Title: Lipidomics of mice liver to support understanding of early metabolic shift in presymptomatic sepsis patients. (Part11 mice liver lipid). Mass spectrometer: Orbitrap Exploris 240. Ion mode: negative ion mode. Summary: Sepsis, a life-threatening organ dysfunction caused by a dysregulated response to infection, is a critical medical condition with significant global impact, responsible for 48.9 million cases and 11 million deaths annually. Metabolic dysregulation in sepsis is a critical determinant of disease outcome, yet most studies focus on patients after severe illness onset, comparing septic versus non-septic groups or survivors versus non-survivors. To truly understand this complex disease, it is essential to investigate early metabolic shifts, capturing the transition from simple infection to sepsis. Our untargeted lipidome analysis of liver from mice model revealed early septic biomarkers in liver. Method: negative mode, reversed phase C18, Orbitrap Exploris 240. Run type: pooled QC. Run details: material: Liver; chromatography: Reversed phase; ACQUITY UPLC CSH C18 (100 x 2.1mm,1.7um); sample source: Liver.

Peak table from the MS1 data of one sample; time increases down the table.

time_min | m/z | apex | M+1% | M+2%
3.14 | 791.583 | 2.9e5 | - | -
3.14 | 739.567 | 2.7e5 | 28 | -
3.14 | 291.200 | 2.3e5 | - | -
3.14 | 265.148 | 2.3e5 | - | -
3.14 | 603.228 | 2.3e5 | 39 | -
3.14 | 859.459 | 2.2e5 | 57 | 73
3.14 | 570.211 | 2.0e5 | - | -
3.14 | 1005.498 | 1.9e5 | - | -
3.14 | 403.306 | 1.8e5 | - | -
3.14 | 632.181 | 1.6e5 | 39 | -
3.14 | 677.138 | 1.6e5 | - | -
3.15 | 505.051 | 4.9e5 | 43 | 31
3.15 | 731.065 | 3.9e5 | 71 | 60
3.15 | 378.918 | 2.8e5 | - | -
3.15 | 277.184 | 2.8e5 | 19 | -
3.15 | 281.248 | 2.7e5 | - | -
3.15 | 300.026 | 2.2e5 | - | -
3.15 | 625.166 | 2.0e5 | - | -
3.15 | 857.462 | 1.7e5 | 62 | -
3.16 | 584.138 | 1.3e6 | - | -
3.16 | 299.026 | 9.3e5 | - | -
3.16 | 371.066 | 8.9e5 | 30 | 21
3.16 | 417.071 | 2.1e5 | - | -
3.16 | 457.297 | 1.7e5 | - | -
3.17 | 482.166 | 1.4e6 | 25 | 53
3.17 | 597.078 | 5.7e5 | 59 | 43
3.17 | 649.128 | 5.2e5 | 43 | -
3.17 | 492.194 | 3.9e5 | - | -
3.17 | 519.103 | 3.0e5 | - | -
3.17 | 669.118 | 1.9e5 | - | -
3.17 | 493.205 | 1.6e5 | - | -
3.17 | 707.075 | 1.6e5 | 57 | -
3.18 | 709.095 | 7.7e5 | 60 | -
3.18 | 631.078 | 7.2e5 | 50 | 56
3.18 | 518.142 | 6.7e5 | 22 | 82
3.18 | 493.241 | 5.1e5 | 30 | -
3.18 | 646.132 | 3.4e5 | - | -
3.18 | 785.092 | 3.4e5 | - | -
3.18 | 634.076 | 2.9e5 | 41 | -
3.18 | 522.136 | 1.9e5 | - | -
3.18 | 658.098 | 1.7e5 | - | -
3.20 | 757.075 | 1.6e6 | 58 | 41
3.20 | 299.002 | 2.8e5 | - | -
3.20 | 754.076 | 2.6e5 | 72 | -
3.20 | 219.845 | 1.8e5 | - | -
3.21 | 744.047 | 5.7e5 | 60 | 63
3.21 | 711.069 | 4.3e5 | - | -
3.21 | 734.017 | 4.3e5 | - | -
3.21 | 341.049 | 1.8e5 | - | -
3.22 | 697.109 | 7.0e5 | - | -
3.22 | 710.050 | 4.1e5 | - | -
3.22 | 684.061 | 3.3e5 | - | -
3.22 | 676.029 | 3.0e5 | - | -
3.22 | 593.175 | 1.6e5 | - | -
3.23 | 674.128 | 1.4e6 | 69 | 41
3.23 | 700.021 | 9.0e5 | 67 | 80
3.23 | 699.107 | 7.0e5 | 59 | -
3.23 | 729.095 | 6.8e5 | - | -
3.23 | 735.998 | 5.5e5 | - | -
3.23 | 670.115 | 5.3e5 | - | -
3.23 | 1225.273 | 4.7e5 | - | -
3.23 | 594.122 | 2.8e5 | - | -
3.23 | 1223.273 | 2.6e5 | - | -
3.23 | 706.011 | 1.8e5 | - | -
3.24 | 463.095 | 1.2e6 | 36 | 29
3.24 | 737.992 | 5.9e5 | - | -
3.24 | 624.109 | 4.7e5 | - | -
3.24 | 593.122 | 4.3e5 | - | -
3.24 | 589.070 | 3.1e5 | - | -
3.24 | 627.029 | 2.9e5 | - | -
3.24 | 227.494 | 2.7e5 | - | -
3.25 | 203.087 | 1.6e6 | - | -
3.25 | 461.116 | 1.1e6 | 32 | 26
3.25 | 625.105 | 8.7e5 | 45 | 24
3.25 | 201.071 | 7.4e5 | - | -
3.25 | 618.057 | 6.5e5 | 63 | 41
3.25 | 1124.188 | 6.4e5 | - | -
3.25 | 507.121 | 6.1e5 | - | -
3.25 | 203.074 | 5.6e5 | - | -
3.25 | 513.072 | 5.2e5 | - | -
3.25 | 683.006 | 5.1e5 | 55 | 76
3.25 | 666.081 | 2.3e5 | - | -
3.25 | 1200.197 | 2.2e5 | - | -
3.25 | 644.850 | 1.6e5 | - | -
3.26 | 491.090 | 1.6e6 | 41 | 27
3.26 | 663.995 | 1.3e6 | 29 | 24
3.26 | 607.137 | 1.3e6 | - | -
3.26 | 608.137 | 9.6e5 | 63 | 33
3.26 | 701.085 | 7.7e5 | 61 | 54
3.26 | 1125.189 | 7.4e5 | 93 | 79
3.26 | 623.109 | 6.7e5 | - | -
3.26 | 664.081 | 5.3e5 | - | -
3.26 | 606.140 | 5.1e5 | - | -
3.26 | 720.010 | 4.9e5 | 50 | 45
3.26 | 419.050 | 3.0e5 | - | -
3.26 | 509.118 | 2.1e5 | - | -
3.26 | 658.004 | 2.1e5 | - | -
3.27 | 649.131 | 1.6e6 | 52 | -
3.27 | 719.092 | 5.2e5 | - | -
3.27 | 625.030 | 4.4e5 | 65 | -
